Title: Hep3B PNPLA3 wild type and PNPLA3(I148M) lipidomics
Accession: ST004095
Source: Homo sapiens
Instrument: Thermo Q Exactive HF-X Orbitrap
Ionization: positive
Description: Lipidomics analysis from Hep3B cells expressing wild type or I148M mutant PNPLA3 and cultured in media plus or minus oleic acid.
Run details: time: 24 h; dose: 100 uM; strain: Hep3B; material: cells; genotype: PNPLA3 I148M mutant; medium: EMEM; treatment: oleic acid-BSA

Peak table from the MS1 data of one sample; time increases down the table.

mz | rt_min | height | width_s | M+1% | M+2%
1570.1763 | 12.45 | 3.3e6 | 4 | 73 | -
655.5651 | 12.45 | 2.3e6 | 6 | - | -
1544.1586 | 12.45 | 2.1e6 | 5 | 86 | -
745.5564 | 12.45 | 1.3e6 | 4 | - | -
932.6226 | 12.46 | 3.4e6 | 5 | - | -
1465.1660 | 12.46 | 2.5e6 | 4 | - | -
1506.1405 | 12.48 | 1.9e6 | 4 | - | -
1516.1266 | 12.48 | 1.7e6 | 4 | 149 | -
795.5687 | 12.49 | 5.3e6 | 44 | - | -
728.7824 | 12.49 | 4.7e6 | 8 | - | -
1596.1897 | 12.49 | 2.6e6 | 4 | 80 | -
741.4371 | 12.49 | 2.1e6 | 5 | - | -
734.2100 | 12.49 | 2.1e6 | 7 | - | -
767.7733 | 12.51 | 5.9e6 | 11 | - | -
1495.0391 | 12.51 | 1.7e6 | 3 | - | -
760.7127 | 12.52 | 7.0e6 | 9 | 39 | -
761.4818 | 12.52 | 4.7e6 | 4 | - | -
629.5501 | 12.53 | 4.8e6 | 6 | - | -
1900.4526 | 12.53 | 4.1e6 | 6 | 74 | -
1151.8663 | 12.53 | 3.2e6 | 8 | 120 | -
1887.9490 | 12.53 | 2.4e6 | 4 | - | -
1649.1555 | 12.53 | 2.0e6 | 4 | - | -
889.5779 | 12.53 | 1.9e6 | 4 | - | -
760.9585 | 12.55 | 6.0e6 | 11 | 41 | -
760.1885 | 12.55 | 5.3e6 | 12 | 55 | -
906.6053 | 12.55 | 5.0e6 | 7 | 61 | -
798.5393 | 12.55 | 1.6e6 | 13 | - | -
755.4788 | 12.56 | 5.8e6 | 9 | - | -
760.2097 | 12.56 | 5.6e6 | 10 | 54 | -
214.3756 | 12.56 | 3.3e6 | 9 | - | -
1532.1536 | 12.56 | 3.2e6 | 7 | - | -
1528.1299 | 12.56 | 2.8e6 | 11 | 88 | -
1901.9609 | 12.56 | 2.0e6 | 4 | - | -
779.5580 | 12.56 | 2.0e6 | 9 | - | -
771.5733 | 12.56 | 2.0e6 | 11 | 106 | -
760.4330 | 12.58 | 5.0e6 | 9 | - | -
1913.9645 | 12.59 | 2.6e6 | 7 | - | -
1914.4646 | 12.59 | 2.0e6 | 5 | - | -
760.4564 | 12.62 | 5.4e6 | 6 | - | -
651.5345 | 12.62 | 3.8e6 | 7 | 55 | -
302.7902 | 12.62 | 2.2e6 | 30 | - | -
760.7354 | 12.63 | 3.5e6 | 11 | - | -
786.7589 | 12.63 | 2.9e6 | 15 | - | -
214.3718 | 12.65 | 5.3e6 | 18 | - | -
785.0843 | 12.66 | 2.2e6 | 9 | - | -
734.5297 | 12.66 | 2.1e6 | 8 | - | -
692.5226 | 12.68 | 6.4e6 | 8 | 40 | -
1576.2069 | 12.68 | 3.9e6 | 13 | - | -
1571.1810 | 12.68 | 3.2e6 | 11 | - | -
787.0225 | 12.68 | 2.9e6 | 15 | - | -
1557.6638 | 12.68 | 2.6e6 | 8 | 96 | -
1545.1598 | 12.68 | 2.5e6 | 6 | - | -
787.4937 | 12.69 | 3.1e6 | 15 | - | -
910.6449 | 12.69 | 3.1e6 | 7 | - | -
794.1088 | 12.71 | 4.4e6 | 10 | - | -
781.1791 | 12.71 | 4.3e6 | 8 | - | -
787.7129 | 12.71 | 3.2e6 | 13 | - | -
788.0162 | 12.71 | 2.3e6 | 16 | - | -
793.0931 | 12.72 | 7.7e6 | 8 | - | -
786.1980 | 12.72 | 4.5e6 | 17 | 62 | -
840.5738 | 12.72 | 3.9e6 | 11 | - | -
791.6159 | 12.72 | 2.4e6 | 10 | - | -
631.5660 | 12.72 | 2.3e6 | 7 | - | -
786.4407 | 12.75 | 4.8e6 | 4 | 52 | -
786.7101 | 12.76 | 5.8e6 | 15 | - | -
814.5599 | 12.76 | 2.4e6 | 11 | - | -
936.6617 | 12.76 | 1.6e6 | 9 | - | -
1570.1752 | 12.76 | 1.5e6 | 22 | - | -
786.1792 | 12.78 | 3.0e6 | 7 | - | -
1436.0681 | 12.79 | 6.9e6 | 5 | 95 | 45
786.4650 | 12.79 | 3.8e6 | 7 | - | -
865.5787 | 12.79 | 3.2e6 | 6 | - | -
756.5525 | 12.79 | 2.5e6 | 15 | 65 | -
824.5549 | 12.79 | 1.5e6 | 12 | - | -
740.5192 | 12.81 | 2.9e6 | 8 | - | -
1651.1717 | 12.81 | 2.0e6 | 6 | - | -
1596.1930 | 12.82 | 3.2e6 | 14 | 94 | -
798.5978 | 12.84 | 1.5e6 | 4 | - | -
1881.3953 | 12.88 | 2.4e6 | 5 | 75 | -
744.9304 | 12.88 | 1.8e6 | 7 | - | -
1860.8734 | 12.89 | 3.4e6 | 4 | - | -
1861.3787 | 12.89 | 2.7e6 | 3 | - | -
1510.0852 | 12.89 | 1.8e6 | 10 | 130 | -
786.7345 | 12.89 | 1.8e6 | 9 | - | -
750.5241 | 12.91 | 4.4e6 | 4 | - | -
738.6523 | 12.91 | 4.2e6 | 4 | - | -
764.5419 | 12.91 | 3.4e6 | 12 | 58 | -
1868.3855 | 12.91 | 2.2e6 | 6 | - | -
739.6447 | 12.91 | 2.1e6 | 5 | - | -
773.5879 | 12.91 | 2.0e6 | 10 | - | -
339.2889 | 12.91 | 1.6e6 | 10 | - | -
1580.1608 | 12.95 | 3.5e6 | 16 | 79 | 47
1000.9001 | 12.95 | 2.4e6 | 6 | 69 | -
754.6157 | 12.95 | 2.3e6 | 49 | - | -
1541.1208 | 12.95 | 1.7e6 | 12 | - | -
1905.3918 | 12.95 | 1.2e6 | 4 | - | -
1892.8922 | 12.95 | 1.2e6 | 3 | - | -
1562.1145 | 12.98 | 6.5e6 | 13 | 98 | 67
1908.8743 | 12.98 | 1.6e6 | 4 | 81 | -
1917.8963 | 12.98 | 1.4e6 | 6 | - | -
908.6211 | 12.98 | 1.3e6 | 9 | - | -
768.6592 | 12.99 | 3.3e6 | 8 | - | -
1005.8564 | 12.99 | 2.4e6 | 5 | 54 | -
1534.0938 | 12.99 | 2.0e6 | 7 | 90 | -
800.6150 | 12.99 | 1.4e6 | 9 | - | -
1502.1140 | 13.01 | 1.6e6 | 9 | 82 | -
341.3046 | 13.01 | 1.4e6 | 4 | - | -
1558.0961 | 13.02 | 7.5e6 | 8 | 101 | 64
963.9047 | 13.02 | 4.5e6 | 10 | 60 | 28
579.5340 | 13.02 | 3.3e6 | 7 | - | -
1578.1463 | 13.02 | 3.1e6 | 9 | 101 | -
1919.8745 | 13.02 | 2.1e6 | 4 | 141 | -
768.9428 | 13.02 | 1.9e6 | 8 | - | -
806.5046 | 13.02 | 1.6e6 | 9 | - | -
1908.3732 | 13.02 | 1.4e6 | 4 | 109 | -
1517.1279 | 13.02 | 8.0e5 | 6 | - | -
762.3670 | 13.04 | 4.6e6 | 9 | - | -
774.8144 | 13.04 | 4.4e6 | 9 | - | -
763.3567 | 13.04 | 2.3e6 | 8 | - | -
214.3668 | 13.04 | 2.0e6 | 6 | - | -
1545.1103 | 13.04 | 1.5e6 | 8 | - | -
820.5829 | 13.05 | 6.9e6 | 8 | 64 | 20
1486.0823 | 13.05 | 3.3e6 | 7 | 89 | -
534.5241 | 13.05 | 1.6e6 | 10 | - | -
1588.1313 | 13.05 | 1.5e6 | 10 | 75 | -
1930.8907 | 13.05 | 1.4e6 | 6 | 124 | -
783.6375 | 13.05 | 8.4e5 | 16 | - | -
734.5295 | 13.07 | 1.1e6 | 13 | - | -
577.5189 | 13.08 | 4.1e6 | 7 | - | -
631.5650 | 13.08 | 2.1e6 | 15 | - | -
552.5349 | 13.08 | 1.6e6 | 7 | - | -
774.5619 | 13.08 | 1.1e6 | 7 | - | -
1542.1380 | 13.08 | 7.6e5 | 13 | - | -
540.5345 | 13.09 | 1.5e6 | 6 | - | -
732.5885 | 13.09 | 1.2e6 | 10 | - | -
1550.1247 | 13.09 | 1.1e6 | 10 | - | -
737.5785 | 13.09 | 1.1e6 | 14 | - | -
792.5669 | 13.11 | 7.1e6 | 16 | 25 | -
866.5891 | 13.11 | 2.9e6 | 11 | 44 | -
537.5349 | 13.11 | 1.7e6 | 12 | 41 | -
781.1812 | 13.11 | 1.5e6 | 12 | - | -
723.5083 | 13.11 | 7.5e5 | 14 | - | -
1283.8192 | 13.11 | 6.7e5 | 7 | - | -
658.5397 | 13.12 | 7.9e6 | 9 | 38 | -
733.6210 | 13.12 | 7.2e6 | 14 | 51 | 15
653.5493 | 13.12 | 3.5e6 | 7 | 59 | -
1577.1423 | 13.12 | 1.4e6 | 9 | - | -
385.2732 | 13.12 | 1.1e6 | 6 | - | -
755.4805 | 13.12 | 1.1e6 | 10 | - | -
1598.2079 | 13.12 | 1.1e6 | 10 | - | -
767.7688 | 13.12 | 9.1e5 | 10 | - | -
663.4952 | 13.12 | 8.9e5 | 4 | - | -
339.2890 | 13.14 | 4.3e6 | 10 | 24 | -
777.5632 | 13.14 | 3.4e6 | 9 | 62 | -
667.5290 | 13.14 | 3.2e6 | 10 | 45 | -
812.5438 | 13.14 | 2.2e6 | 30 | 65 | -
641.5135 | 13.14 | 9.7e5 | 5 | - | -
751.5941 | 13.14 | 9.6e5 | 15 | - | -
1478.1131 | 13.14 | 9.0e5 | 14 | - | -
1549.1895 | 13.14 | 6.6e5 | 11 | - | -
1475.1041 | 13.15 | 1.5e6 | 10 | - | -
787.5348 | 13.15 | 1.4e6 | 10 | - | -
689.5112 | 13.17 | 4.4e6 | 7 | 51 | -
705.4844 | 13.17 | 2.2e6 | 9 | 50 | -
799.5451 | 13.17 | 2.0e6 | 10 | 44 | -
1449.0893 | 13.17 | 1.4e6 | 6 | 89 | 44
833.5862 | 13.17 | 1.4e6 | 22 | - | -
1576.1427 | 13.17 | 1.1e6 | 7 | - | -
828.5730 | 13.17 | 1.1e6 | 12 | - | -
684.5211 | 13.17 | 6.9e5 | 6 | - | -
816.5758 | 13.18 | 8.0e6 | 16 | 41 | 15
831.6401 | 13.18 | 1.1e6 | 25 | - | -
826.5595 | 13.18 | 9.1e5 | 22 | - | -
630.5531 | 13.18 | 9.0e5 | 10 | - | -
787.0163 | 13.18 | 6.3e5 | 10 | - | -
1476.1080 | 13.20 | 1.6e6 | 8 | 63 | -
804.5737 | 13.20 | 9.8e5 | 10 | - | -
775.5614 | 13.20 | 6.7e5 | 9 | - | -
838.5570 | 13.20 | 6.3e5 | 29 | - | -
302.7890 | 13.20 | 6.1e5 | 16 | - | -
832.5822 | 13.21 | 2.0e6 | 25 | - | -
1479.1169 | 13.21 | 7.1e5 | 8 | - | -
798.0918 | 13.21 | 6.8e5 | 10 | - | -
550.6281 | 13.22 | 3.4e6 | 9 | 44 | -
313.2733 | 13.22 | 2.0e6 | 18 | - | -
1535.0995 | 13.22 | 1.1e6 | 5 | - | -
704.5775 | 13.22 | 7.1e5 | 36 | - | -
659.5135 | 13.22 | 7.0e5 | 19 | - | -
1516.1254 | 13.22 | 6.5e5 | 6 | - | -
766.5352 | 13.24 | 5.8e6 | 10 | 52 | -
753.5496 | 13.24 | 1.8e6 | 6 | 53 | -
787.6715 | 13.24 | 1.6e6 | 21 | - | -
1335.8519 | 13.24 | 1.3e6 | 9 | 90 | -
551.5032 | 13.24 | 1.2e6 | 6 | 46 | -
1352.8765 | 13.24 | 8.0e5 | 6 | 73 | -
730.5368 | 13.24 | 7.2e5 | 39 | - | -
836.5462 | 13.24 | 6.2e5 | 10 | - | -
1531.1500 | 13.25 | 3.6e6 | 10 | 59 | 21
1488.0998 | 13.25 | 3.3e6 | 7 | 80 | 46
809.6501 | 13.25 | 3.2e6 | 18 | - | -
